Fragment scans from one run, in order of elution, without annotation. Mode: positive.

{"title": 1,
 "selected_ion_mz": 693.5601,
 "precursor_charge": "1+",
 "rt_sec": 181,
 "data": {"59.047": 10,"73.064": 3,"85.063": 5,"151.110": 6,"197.113": 7,"202.041": 4,"311.311": 6,"339.016": 7,"353.281": 11,"382.158": 6,"437.211": 9,"488.359": 8,"505.348": 4,"505.369": 5,"539.363": 4,"634.530": 3,"639.359": 7,"693.559": 100}}

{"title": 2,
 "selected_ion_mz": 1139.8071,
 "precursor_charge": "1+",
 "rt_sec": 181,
 "data": {"87.114": 1,"182.090": 3,"534.643": 2,"661.386": 2,"721.544": 1,"883.563": 2,"1133.057": 1,"1133.127": 1,"1134.419": 1,"1134.489": 1,"1135.258": 1,"1135.864": 1,"1139.813": 100}}

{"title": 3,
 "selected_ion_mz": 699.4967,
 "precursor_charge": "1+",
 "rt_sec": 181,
 "data": {"134.033": 21,"211.126": 51,"255.188": 28,"363.250": 44,"364.199": 22,"404.155": 17,"405.226": 16,"457.278": 18,"459.361": 16,"465.331": 24,"590.449": 15,"675.428": 18,"681.255": 20,"681.545": 20,"682.525": 16,"694.972": 18,"695.839": 32,"699.500": 100}}

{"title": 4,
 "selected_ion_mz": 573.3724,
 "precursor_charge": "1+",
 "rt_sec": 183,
 "data": {"176.882": 6,"349.241": 19,"563.369": 3,"571.126": 3,"571.545": 3,"573.377": 100}}

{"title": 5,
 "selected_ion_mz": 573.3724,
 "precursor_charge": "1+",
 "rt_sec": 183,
 "data": {"83.086": 65,"140.067": 27,"165.133": 50,"191.076": 11,"218.085": 16,"239.153": 31,"263.132": 14,"289.101": 89,"329.174": 49,"378.290": 23,"503.380": 15,"573.375": 100}}

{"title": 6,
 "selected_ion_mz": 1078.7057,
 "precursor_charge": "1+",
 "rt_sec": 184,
 "data": {"310.147": 2,"483.336": 1,"610.351": 1,"635.071": 1,"832.219": 2,"900.425": 1,"931.628": 2,"944.010": 2,"944.987": 3,"953.297": 1,"1052.702": 2,"1072.028": 2,"1076.687": 3,"1078.709": 100}}

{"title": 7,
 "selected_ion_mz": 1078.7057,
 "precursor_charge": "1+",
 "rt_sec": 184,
 "data": {"146.114": 12,"160.031": 2,"182.051": 1,"212.087": 4,"243.114": 2,"330.117": 4,"451.135": 2,"861.429": 2,"869.852": 2,"874.407": 2,"931.663": 2,"932.645": 1,"997.724": 2,"1052.655": 2,"1052.701": 2,"1062.277": 2,"1071.835": 1,"1078.712": 100}}

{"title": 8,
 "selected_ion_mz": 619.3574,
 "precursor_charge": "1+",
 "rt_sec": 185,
 "data": {"205.161": 6,"392.215": 6,"484.980": 7,"560.425": 6,"619.356": 100}}

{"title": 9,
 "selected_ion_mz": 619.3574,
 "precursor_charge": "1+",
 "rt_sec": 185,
 "data": {"85.100": 26,"101.055": 11,"210.247": 10,"313.169": 6,"351.271": 6,"391.196": 12,"533.340": 6,"590.317": 23,"619.359": 100}}

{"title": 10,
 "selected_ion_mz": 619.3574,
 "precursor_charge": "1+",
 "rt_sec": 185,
 "data": {"86.027": 39,"123.118": 61,"125.130": 100,"134.088": 19,"199.070": 75,"221.155": 15,"266.994": 24,"367.236": 37,"386.301": 34,"499.298": 45,"573.350": 59,"602.662": 35,"603.537": 6}}

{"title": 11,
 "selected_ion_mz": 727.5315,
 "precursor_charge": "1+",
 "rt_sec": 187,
 "data": {"60.081": 2,"217.185": 1,"469.368": 1,"469.448": 1,"515.355": 2,"568.473": 1,"596.432": 1,"614.438": 5,"618.487": 1,"627.514": 1,"674.592": 1,"727.534": 100}}

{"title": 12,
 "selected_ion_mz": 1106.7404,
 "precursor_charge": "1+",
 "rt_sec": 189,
 "data": {"960.658": 1,"1106.746": 100}}

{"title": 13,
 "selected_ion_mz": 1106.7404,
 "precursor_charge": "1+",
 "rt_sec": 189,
 "data": {"366.194": 1,"511.248": 1,"691.393": 1,"846.617": 1,"1063.720": 1,"1106.748": 100}}

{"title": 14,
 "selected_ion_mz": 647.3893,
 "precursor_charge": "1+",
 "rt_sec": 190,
 "data": {"170.057": 2,"391.154": 3,"503.393": 1,"644.517": 1,"647.393": 100}}

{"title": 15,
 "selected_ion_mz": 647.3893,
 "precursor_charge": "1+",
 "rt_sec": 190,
 "data": {"249.117": 12,"285.124": 5,"334.168": 5,"527.340": 1,"532.381": 6,"647.390": 100}}

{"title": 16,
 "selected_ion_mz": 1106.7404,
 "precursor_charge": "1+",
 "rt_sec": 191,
 "data": {"633.345": 1,"834.186": 1,"1039.481": 1,"1069.331": 1,"1099.531": 1,"1106.748": 100}}

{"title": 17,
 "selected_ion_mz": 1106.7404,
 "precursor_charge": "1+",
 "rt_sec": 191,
 "data": {"142.048": 1,"158.967": 1,"203.111": 2,"323.206": 1,"446.353": 1,"501.261": 1,"602.365": 1,"614.347": 1,"626.336": 1,"699.516": 1,"699.550": 1,"846.607": 1,"869.609": 1,"902.628": 1,"914.669": 1,"959.711": 1,"1087.224": 1,"1106.749": 100}}

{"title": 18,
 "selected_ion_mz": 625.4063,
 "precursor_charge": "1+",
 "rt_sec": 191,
 "data": {"57.035": 4,"77.042": 4,"78.041": 6,"79.055": 11,"85.103": 1,"105.069": 100,"106.070": 12,"111.045": 6,"120.051": 7,"195.116": 9,"313.268": 4,"389.223": 6,"473.423": 5,"607.596": 5}}

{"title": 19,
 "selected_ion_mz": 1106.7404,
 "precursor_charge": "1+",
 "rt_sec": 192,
 "data": {"924.568": 2,"960.646": 1,"970.593": 1,"971.575": 2,"1079.457": 2,"1081.366": 1,"1099.578": 1,"1102.090": 1,"1102.527": 1,"1106.745": 100}}

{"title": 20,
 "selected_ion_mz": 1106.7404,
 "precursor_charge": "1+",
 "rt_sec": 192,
 "data": {"158.971": 1,"177.096": 1,"226.948": 1,"379.180": 3,"600.477": 1,"628.459": 3,"684.375": 2,"699.526": 3,"959.663": 1,"960.304": 1,"966.216": 2,"992.579": 2,"1061.525": 1,"1088.731": 1,"1100.051": 1,"1100.736": 1,"1106.747": 100}}

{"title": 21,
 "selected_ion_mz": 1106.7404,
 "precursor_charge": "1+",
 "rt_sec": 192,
 "data": {"443.777": 3,"542.256": 4,"569.599": 1,"601.382": 1,"691.382": 3,"699.342": 3,"699.543": 1,"816.435": 2,"839.468": 1,"913.659": 2,"959.650": 3,"987.636": 3,"1021.977": 1,"1062.697": 2,"1099.887": 1,"1100.426": 1,"1103.197": 1,"1106.744": 100}}

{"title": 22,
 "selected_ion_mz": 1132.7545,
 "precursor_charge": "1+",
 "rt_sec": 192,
 "data": {"387.268": 7,"416.317": 1,"430.081": 3,"578.301": 1,"939.683": 5,"1064.570": 1,"1086.751": 2,"1088.736": 2,"1126.421": 1,"1126.757": 1,"1127.663": 1,"1132.758": 100}}

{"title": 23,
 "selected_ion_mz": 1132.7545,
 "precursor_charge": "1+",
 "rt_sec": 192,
 "data": {"369.272": 2,"551.503": 1,"608.329": 1,"640.434": 2,"941.653": 1,"998.598": 2,"1009.729": 2,"1109.288": 1,"1126.618": 1,"1129.684": 2,"1132.756": 100}}

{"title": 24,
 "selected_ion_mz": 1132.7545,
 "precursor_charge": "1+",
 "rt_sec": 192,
 "data": {"115.114": 7,"143.055": 3,"147.061": 7,"188.060": 4,"213.218": 2,"254.102": 3,"313.262": 3,"387.267": 3,"536.316": 2,"555.282": 2,"600.458": 7,"626.487": 8,"635.416": 7,"658.578": 5,"730.553": 2,"887.652": 4,"1128.302": 2,"1132.757": 100}}

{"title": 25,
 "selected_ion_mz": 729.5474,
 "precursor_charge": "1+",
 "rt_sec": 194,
 "data": {"213.161": 1,"231.168": 1,"503.410": 5,"574.373": 3,"616.450": 3,"685.514": 1,"727.491": 1,"729.552": 100}}

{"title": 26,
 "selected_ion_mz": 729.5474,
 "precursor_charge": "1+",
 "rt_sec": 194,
 "data": {"72.080": 21,"229.981": 1,"231.169": 3,"330.233": 8,"404.347": 3,"503.412": 8,"517.394": 1,"520.451": 5,"535.438": 4,"571.449": 1,"598.442": 1,"602.509": 2,"602.900": 2,"616.461": 2,"620.498": 6,"620.835": 1,"705.574": 5,"729.547": 100}}

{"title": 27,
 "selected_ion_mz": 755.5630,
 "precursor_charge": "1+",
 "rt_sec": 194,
 "data": {"642.476": 1,"755.566": 100}}

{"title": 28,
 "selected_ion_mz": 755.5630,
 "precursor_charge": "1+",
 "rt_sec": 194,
 "data": {"543.402": 1,"642.481": 1,"643.486": 1,"755.567": 100}}

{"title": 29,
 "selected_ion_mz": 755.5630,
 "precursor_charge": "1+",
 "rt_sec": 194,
 "data": {"140.068": 1,"253.145": 1,"352.218": 1,"444.348": 1,"497.410": 1,"498.404": 1,"543.407": 9,"544.421": 2,"596.473": 4,"597.483": 1,"598.450": 1,"598.469": 1,"624.475": 1,"642.482": 24,"643.480": 9,"644.488": 2,"711.541": 1,"755.567": 100}}

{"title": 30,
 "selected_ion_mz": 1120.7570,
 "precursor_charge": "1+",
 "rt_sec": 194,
 "data": {"152.029": 1,"405.929": 1,"855.482": 1,"874.163": 1,"975.682": 1,"996.698": 1,"1066.890": 1,"1115.457": 1,"1119.102": 2,"1120.758": 100}}

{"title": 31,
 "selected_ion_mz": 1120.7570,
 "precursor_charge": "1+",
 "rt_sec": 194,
 "data": {"437.222": 1,"438.679": 1,"479.270": 1,"560.313": 1,"973.708": 1,"1103.728": 1,"1113.676": 1,"1120.761": 100}}

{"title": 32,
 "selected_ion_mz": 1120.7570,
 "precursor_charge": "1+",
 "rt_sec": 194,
 "data": {"243.284": 2,"243.301": 1,"266.182": 1,"367.995": 1,"515.265": 1,"523.848": 2,"538.369": 1,"614.364": 1,"697.386": 1,"824.448": 1,"838.506": 1,"852.480": 1,"860.601": 1,"928.666": 2,"953.853": 1,"973.682": 3,"1113.493": 1,"1120.760": 100}}

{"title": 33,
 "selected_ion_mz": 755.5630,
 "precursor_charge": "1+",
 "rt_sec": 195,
 "data": {"231.169": 4,"239.791": 1,"444.353": 2,"634.988": 4,"642.483": 1,"751.240": 1,"755.564": 100}}

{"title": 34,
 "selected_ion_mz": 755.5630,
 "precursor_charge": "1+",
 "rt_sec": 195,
 "data": {"72.081": 20,"179.056": 7,"189.165": 5,"444.345": 6,"445.349": 8,"462.345": 3,"517.002": 4,"543.410": 15,"544.417": 8,"557.639": 2,"596.469": 15,"639.477": 3,"642.482": 46,"643.481": 8,"644.509": 3,"644.544": 4,"754.038": 2,"755.569": 100}}

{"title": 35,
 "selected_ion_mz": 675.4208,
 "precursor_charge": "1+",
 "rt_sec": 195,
 "data": {"675.425": 100}}

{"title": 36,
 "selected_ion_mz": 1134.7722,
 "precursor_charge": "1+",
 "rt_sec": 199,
 "data": {"262.159": 1,"292.250": 1,"812.601": 1,"828.596": 1,"1134.780": 100}}

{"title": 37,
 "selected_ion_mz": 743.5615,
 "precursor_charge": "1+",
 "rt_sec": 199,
 "data": {"231.173": 5,"517.431": 13,"630.508": 1,"634.524": 5,"695.727": 2,"710.635": 3,"739.770": 1,"743.564": 100}}

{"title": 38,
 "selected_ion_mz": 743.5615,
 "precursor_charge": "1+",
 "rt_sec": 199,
 "data": {"72.081": 20,"131.107": 4,"171.154": 3,"199.143": 9,"231.174": 33,"238.151": 4,"330.233": 15,"331.708": 4,"418.360": 5,"430.297": 9,"503.412": 5,"517.438": 33,"616.498": 4,"630.471": 11,"634.513": 6,"658.426": 4,"719.603": 7,"743.565": 100}}

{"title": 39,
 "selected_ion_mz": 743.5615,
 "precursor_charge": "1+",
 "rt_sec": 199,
 "data": {"72.081": 86,"111.119": 19,"141.097": 5,"199.144": 6,"329.211": 7,"378.212": 11,"418.360": 8,"429.314": 6,"432.350": 8,"489.437": 12,"489.461": 5,"549.467": 7,"584.467": 5,"586.458": 6,"612.465": 9,"630.485": 22,"631.494": 22,"743.564": 100}}

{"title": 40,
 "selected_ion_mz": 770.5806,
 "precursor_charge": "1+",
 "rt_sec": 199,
 "data": {"72.080": 14,"85.103": 4,"86.104": 10,"185.160": 4,"255.141": 6,"558.424": 5,"558.451": 3,"559.419": 4,"575.468": 4,"611.485": 3,"612.507": 6,"656.500": 11,"657.504": 25,"658.489": 4,"659.497": 3,"703.454": 3,"726.606": 5,"770.583": 100}}

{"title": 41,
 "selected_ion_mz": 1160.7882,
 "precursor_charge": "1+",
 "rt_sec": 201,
 "data": {"231.841": 1,"423.218": 1,"453.341": 2,"530.327": 1,"923.670": 1,"1071.587": 1,"1108.265": 1,"1142.720": 2,"1160.795": 100}}

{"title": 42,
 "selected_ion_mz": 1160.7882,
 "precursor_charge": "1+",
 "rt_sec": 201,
 "data": {"475.304": 1,"507.096": 1,"609.063": 1,"674.380": 1,"753.574": 1,"772.523": 1,"797.458": 1,"989.587": 1,"1013.713": 1,"1028.564": 1,"1038.672": 2,"1153.494": 1,"1154.058": 1,"1155.349": 1,"1156.443": 1,"1160.793": 100}}

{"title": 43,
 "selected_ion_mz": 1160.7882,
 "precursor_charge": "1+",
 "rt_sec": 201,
 "data": {"85.102": 1,"265.115": 1,"518.294": 2,"534.284": 1,"580.137": 1,"585.365": 2,"615.343": 2,"654.505": 1,"773.496": 1,"802.428": 1,"900.656": 2,"918.046": 1,"969.685": 1,"1013.745": 1,"1154.280": 1,"1156.245": 1,"1156.902": 1,"1160.794": 100}}

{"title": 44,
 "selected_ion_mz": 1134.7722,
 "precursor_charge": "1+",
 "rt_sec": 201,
 "data": {"241.112": 1,"387.264": 1,"400.408": 1,"423.248": 3,"456.079": 1,"466.294": 2,"683.392": 1,"749.885": 1,"794.446": 3,"838.466": 1,"874.594": 1,"942.366": 1,"1008.281": 1,"1090.548": 1,"1134.774": 100}}

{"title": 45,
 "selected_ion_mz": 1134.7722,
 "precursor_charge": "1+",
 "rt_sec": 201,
 "data": {"387.274": 2,"614.340": 1,"806.425": 2,"874.459": 2,"915.579": 1,"987.704": 1,"1095.088": 1,"1102.699": 1,"1108.793": 2,"1127.559": 1,"1128.255": 1,"1129.768": 1,"1134.777": 100}}

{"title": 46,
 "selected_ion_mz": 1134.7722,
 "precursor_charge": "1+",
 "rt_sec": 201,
 "data": {"87.044": 2,"88.048": 4,"357.063": 2,"404.341": 4,"537.482": 2,"612.327": 1,"622.370": 4,"628.500": 4,"657.456": 2,"661.411": 4,"697.533": 1,"727.558": 3,"856.634": 3,"962.652": 3,"1117.784": 2,"1118.856": 2,"1127.210": 2,"1134.775": 100}}

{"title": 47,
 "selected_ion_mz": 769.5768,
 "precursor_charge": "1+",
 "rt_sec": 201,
 "data": {"72.084": 5,"105.067": 3,"321.851": 1,"537.318": 1,"543.441": 1,"557.419": 2,"656.485": 1,"656.510": 1,"658.489": 1,"660.541": 1,"670.522": 1,"755.615": 1,"756.500": 1,"766.126": 1,"769.579": 100}}

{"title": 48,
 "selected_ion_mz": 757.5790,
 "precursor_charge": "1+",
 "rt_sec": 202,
 "data": {"72.078": 1,"124.035": 1,"499.454": 1,"531.448": 3,"543.761": 1,"620.532": 1,"644.510": 1,"757.584": 100}}

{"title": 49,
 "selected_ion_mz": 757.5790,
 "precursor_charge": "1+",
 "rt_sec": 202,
 "data": {"72.081": 6,"199.142": 2,"231.166": 3,"330.237": 2,"353.225": 1,"381.798": 1,"432.394": 1,"529.427": 1,"531.450": 6,"548.476": 1,"549.460": 1,"607.892": 1,"644.494": 1,"648.524": 4,"733.607": 1,"733.642": 1,"757.584": 100}}

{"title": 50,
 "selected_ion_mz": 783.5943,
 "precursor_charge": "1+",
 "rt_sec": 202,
 "data": {"670.510": 1,"783.599": 100}}

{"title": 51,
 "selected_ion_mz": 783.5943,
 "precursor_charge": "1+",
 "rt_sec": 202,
 "data": {"571.443": 1,"670.507": 1,"783.599": 100}}

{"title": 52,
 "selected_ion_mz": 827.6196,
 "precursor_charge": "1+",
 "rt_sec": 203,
 "data": {"781.578": 14,"822.523": 2,"827.615": 100}}

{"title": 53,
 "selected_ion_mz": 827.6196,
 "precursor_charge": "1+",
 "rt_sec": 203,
 "data": {"239.148": 6,"445.107": 1,"477.265": 8,"478.272": 8,"601.488": 9,"714.539": 5,"759.574": 4,"759.612": 2,"781.577": 7,"782.424": 1,"827.624": 100}}

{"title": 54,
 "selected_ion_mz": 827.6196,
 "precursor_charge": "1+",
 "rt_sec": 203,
 "data": {"149.140": 8,"166.041": 16,"242.283": 20,"283.258": 9,"300.225": 8,"346.179": 8,"364.178": 3,"383.257": 9,"477.265": 35,"500.408": 6,"551.175": 5,"599.484": 6,"615.470": 8,"668.527": 19,"699.552": 14,"717.542": 10,"759.570": 8,"827.621": 100}}

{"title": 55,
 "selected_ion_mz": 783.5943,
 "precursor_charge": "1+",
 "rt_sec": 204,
 "data": {"572.439": 1,"572.476": 1,"670.502": 1,"670.531": 1,"783.598": 100}}

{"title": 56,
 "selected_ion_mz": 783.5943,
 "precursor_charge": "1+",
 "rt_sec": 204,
 "data": {"72.080": 2,"472.371": 1,"557.463": 1,"572.441": 1,"624.508": 1,"670.505": 1,"783.597": 100}}

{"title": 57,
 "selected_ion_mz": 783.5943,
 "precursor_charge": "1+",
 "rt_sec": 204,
 "data": {"140.069": 2,"453.381": 1,"471.393": 1,"472.367": 2,"571.447": 3,"572.442": 1,"580.469": 1,"624.509": 2,"625.505": 2,"652.491": 1,"670.513": 16,"671.513": 5,"672.518": 1,"737.572": 1,"739.568": 2,"739.607": 1,"741.567": 1,"783.598": 100}}

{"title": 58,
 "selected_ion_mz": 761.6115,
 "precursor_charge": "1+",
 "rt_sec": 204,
 "data": {"72.081": 24,"183.107": 2,"199.142": 2,"200.992": 4,"231.167": 14,"232.163": 2,"330.238": 12,"331.255": 3,"531.450": 30,"532.457": 17,"533.479": 2,"563.476": 2,"630.540": 2,"631.508": 4,"648.526": 9,"649.524": 7,"662.528": 2,"761.615": 100}}

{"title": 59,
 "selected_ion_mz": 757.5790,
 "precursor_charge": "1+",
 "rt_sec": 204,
 "data": {"231.169": 12,"330.233": 4,"352.221": 5,"499.410": 1,"501.384": 4,"531.453": 17,"533.261": 2,"644.509": 2,"648.521": 4,"733.632": 2,"734.200": 1,"753.085": 2,"755.283": 1,"757.577": 100}}

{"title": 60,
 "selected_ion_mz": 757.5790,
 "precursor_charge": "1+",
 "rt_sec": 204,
 "data": {"72.081": 100,"74.061": 5,"199.150": 10,"231.175": 5,"364.210": 4,"432.378": 7,"432.394": 6,"503.454": 14,"525.419": 4,"531.468": 4,"545.433": 3,"546.421": 3,"598.486": 7,"641.310": 4,"644.497": 9,"645.495": 9,"729.444": 7,"757.576": 20}}

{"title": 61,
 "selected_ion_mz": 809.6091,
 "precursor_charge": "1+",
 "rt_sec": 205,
 "data": {"127.042": 1,"265.107": 1,"532.335": 1,"551.445": 1,"597.478": 2,"598.447": 1,"696.536": 2,"769.828": 1,"805.002": 1,"809.614": 100}}

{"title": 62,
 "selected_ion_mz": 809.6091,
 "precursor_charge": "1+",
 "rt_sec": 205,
 "data": {"59.049": 4,"378.190": 3,"498.383": 3,"551.449": 3,"552.466": 1,"570.444": 1,"579.459": 1,"597.451": 4,"597.479": 2,"598.468": 5,"652.487": 1,"691.481": 1,"695.525": 2,"696.529": 18,"697.534": 5,"698.528": 4,"765.574": 1,"809.614": 100}}

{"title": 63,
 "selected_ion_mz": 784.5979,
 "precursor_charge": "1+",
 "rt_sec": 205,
 "data": {"231.172": 3,"328.347": 1,"458.383": 1,"525.456": 1,"557.468": 3,"558.488": 2,"563.065": 2,"674.530": 1,"679.341": 1,"759.612": 1,"784.599": 100}}

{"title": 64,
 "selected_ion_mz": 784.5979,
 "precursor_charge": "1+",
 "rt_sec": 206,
 "data": {"72.080": 10,"199.142": 2,"231.169": 9,"309.066": 2,"330.240": 13,"557.460": 14,"558.481": 2,"572.448": 3,"575.475": 4,"595.495": 2,"646.564": 3,"653.503": 3,"657.423": 3,"674.544": 8,"759.631": 4,"760.645": 2,"761.876": 2,"784.600": 100}}

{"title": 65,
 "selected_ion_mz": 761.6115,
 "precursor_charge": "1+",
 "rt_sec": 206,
 "data": {"72.082": 26,"146.939": 2,"186.143": 4,"199.138": 5,"231.169": 23,"330.230": 11,"330.250": 14,"528.944": 3,"531.455": 19,"532.464": 9,"532.821": 3,"533.461": 6,"630.521": 11,"649.522": 11,"649.548": 5,"729.439": 2,"733.603": 4,"761.612": 100}}

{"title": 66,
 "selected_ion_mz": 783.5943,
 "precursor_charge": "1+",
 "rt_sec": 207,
 "data": {"525.450": 2,"624.495": 1,"670.496": 2,"703.620": 1,"779.352": 1,"780.342": 1,"781.120": 1,"781.487": 1,"783.598": 100}}

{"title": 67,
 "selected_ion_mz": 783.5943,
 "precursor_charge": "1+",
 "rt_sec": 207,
 "data": {"59.050": 6,"72.082": 2,"322.169": 4,"472.362": 2,"487.386": 3,"499.355": 3,"525.441": 3,"526.432": 2,"552.443": 6,"571.440": 11,"599.466": 4,"624.521": 6,"625.506": 3,"653.487": 4,"670.512": 27,"671.515": 12,"672.510": 5,"783.598": 100}}

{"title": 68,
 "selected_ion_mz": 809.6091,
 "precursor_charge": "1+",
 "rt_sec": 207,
 "data": {"87.050": 4,"597.461": 6,"696.511": 2,"712.203": 1,"805.310": 1,"809.609": 100}}

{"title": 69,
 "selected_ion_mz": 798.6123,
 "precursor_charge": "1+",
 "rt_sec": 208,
 "data": {"72.078": 1,"86.101": 2,"171.145": 1,"213.157": 1,"337.197": 1,"383.122": 1,"454.381": 1,"537.478": 1,"585.463": 3,"586.463": 4,"587.451": 2,"639.529": 3,"640.516": 2,"685.524": 17,"686.538": 3,"752.599": 1,"754.581": 1,"798.616": 100}}

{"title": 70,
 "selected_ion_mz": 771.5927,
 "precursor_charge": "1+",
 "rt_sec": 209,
 "data": {"73.030": 5,"169.075": 1,"330.242": 1,"352.209": 3,"462.325": 2,"545.465": 9,"641.802": 1,"662.524": 8,"723.042": 1,"747.634": 2,"763.487": 2,"766.912": 3,"768.119": 1,"768.866": 1,"769.555": 1,"771.598": 100}}

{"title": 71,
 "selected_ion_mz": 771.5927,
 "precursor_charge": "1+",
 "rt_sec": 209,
 "data": {"55.054": 4,"72.082": 100,"86.094": 7,"171.147": 11,"185.165": 6,"199.148": 8,"231.166": 8,"398.234": 9,"446.407": 9,"517.472": 8,"545.472": 5,"559.441": 5,"561.459": 4,"612.497": 5,"658.512": 15,"659.506": 4,"755.397": 7,"771.594": 64}}

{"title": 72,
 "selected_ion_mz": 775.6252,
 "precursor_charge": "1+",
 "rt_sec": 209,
 "data": {"72.080": 24,"171.149": 7,"199.143": 11,"231.169": 14,"330.236": 16,"368.256": 3,"446.410": 2,"518.488": 3,"545.464": 27,"546.471": 14,"547.472": 4,"548.481": 4,"577.490": 4,"662.536": 9,"663.543": 6,"663.586": 2,"749.642": 3,"775.629": 100}}

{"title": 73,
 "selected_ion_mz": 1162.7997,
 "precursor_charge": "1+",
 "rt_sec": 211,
 "data": {"437.228": 1,"601.572": 3,"661.375": 1,"856.632": 1,"884.689": 1,"971.685": 1,"1159.820": 1,"1162.809": 100}}

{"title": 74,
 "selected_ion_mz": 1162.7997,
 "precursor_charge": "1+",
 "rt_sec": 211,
 "data": {"223.071": 1,"223.139": 1,"254.182": 1,"310.166": 1,"364.207": 1,"405.719": 1,"661.401": 1,"838.477": 1,"894.793": 1,"923.692": 1,"1122.841": 1,"1135.341": 1,"1155.551": 1,"1162.809": 100}}

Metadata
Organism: Antarctic bacteria
MS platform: Agilent QTOF
Sample: treatment: untreated control; medium: R2YE
Data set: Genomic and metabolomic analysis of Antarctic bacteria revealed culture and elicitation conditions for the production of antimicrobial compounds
